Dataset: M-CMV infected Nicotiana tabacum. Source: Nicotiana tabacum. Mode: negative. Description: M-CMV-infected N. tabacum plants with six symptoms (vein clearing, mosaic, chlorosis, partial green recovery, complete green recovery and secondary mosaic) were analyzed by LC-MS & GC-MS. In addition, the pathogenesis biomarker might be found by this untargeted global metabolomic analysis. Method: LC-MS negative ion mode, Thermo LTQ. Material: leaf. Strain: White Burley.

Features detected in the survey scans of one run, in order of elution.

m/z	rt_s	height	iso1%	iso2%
451.4	259	5.5e3	32	9
400.7	259	1.3e3	-	-
337.3	259	1.2e3	-	-
441.0	259	9.9e2	-	-
375.2	259	9.1e2	-	-
418.9	259	9.0e2	-	-
266.9	259	1.8e3	-	-
557.2	259	9.5e2	-	-
454.7	259	7.6e2	-	-
968.4	259	7.2e2	-	-
562.5	260	9.6e2	-	-
815.6	260	8.7e2	-	-
378.5	260	7.7e2	-	-
780.3	260	7.7e2	-	-
781.3	260	7.5e2	-	-
559.4	260	1.8e3	39	-
716.2	260	7.4e2	-	-
226.4	260	7.2e2	-	-
471.0	261	4.9e3	-	-
383.0	261	3.7e3	28	19
373.4	261	3.1e3	33	15
470.4	261	1.1e3	-	-
336.4	261	1.0e3	-	-
848.4	261	1.0e3	-	-
517.5	261	8.9e2	-	-
324.2	261	8.6e2	-	-
988.3	261	8.1e2	-	-
387.0	261	7.5e2	-	-
254.5	261	3.1e3	-	-
257.2	261	2.0e3	-	-
643.6	261	1.2e3	-	-
659.8	261	8.7e2	-	-
461.4	261	8.1e2	-	-
344.4	261	8.0e2	-	-
690.8	262	1.9e3	-	-
709.0	262	1.2e3	-	-
677.5	262	1.1e3	-	-
535.1	262	1.0e3	-	-
844.3	262	8.0e2	-	-
625.1	262	7.4e2	-	-
545.4	262	7.0e2	-	-
687.5	262	1.9e3	-	-
280.6	262	1.8e3	-	-
445.3	262	1.5e3	39	-
606.9	262	1.0e3	-	-
725.3	262	8.2e2	-	-
709.4	263	1.5e3	41	-
990.6	263	1.0e3	-	-
825.5	263	9.1e2	-	-
491.3	263	8.0e2	-	-
867.5	263	7.2e2	-	-
371.2	263	3.1e3	35	-
691.2	263	2.4e3	-	-
609.3	263	2.3e3	-	-
323.3	263	1.8e3	-	-
831.4	263	7.7e2	-	-
572.7	263	7.6e2	-	-
399.3	264	2.6e3	-	-
228.3	264	2.0e3	-	-
532.6	264	1.5e3	-	-
674.7	264	7.2e2	-	-
409.3	264	1.6e3	-	-
579.4	264	1.4e3	-	-
681.6	264	1.2e3	-	-
512.9	264	9.9e2	-	-
535.5	264	8.1e2	-	-
471.3	264	7.6e2	-	-
365.1	265	5.3e3	33	-
435.2	265	2.6e3	-	-
367.3	265	2.6e3	32	-
682.6	265	1.9e3	-	-
96.0	265	1.6e3	-	-
683.5	265	1.4e3	-	-
412.4	265	1.3e3	-	-
392.0	265	1.2e3	-	-
739.3	265	1.1e3	-	-
434.4	265	1.1e3	-	-
719.4	265	1.0e3	-	-
296.4	265	7.5e2	-	-
226.2	265	7.3e2	-	-
669.5	265	2.4e3	43	-
434.9	265	1.9e3	-	-
433.3	265	1.0e3	-	-
428.4	265	8.8e2	-	-
427.2	265	8.0e2	-	-
671.5	266	2.5e3	42	-
111.1	266	2.1e3	-	-
672.7	266	1.8e3	55	-
847.5	266	1.4e3	-	-
341.3	266	1.3e3	-	-
689.5	266	1.3e3	-	-
818.2	266	9.2e2	-	-
825.3	266	2.6e3	76	-
645.4	266	2.3e3	-	-
222.3	266	1.3e3	-	-
547.3	266	1.0e3	-	-
417.2	266	9.6e2	-	-
258.8	266	9.1e2	-	-
971.2	266	8.2e2	-	-
869.5	266	7.6e2	-	-
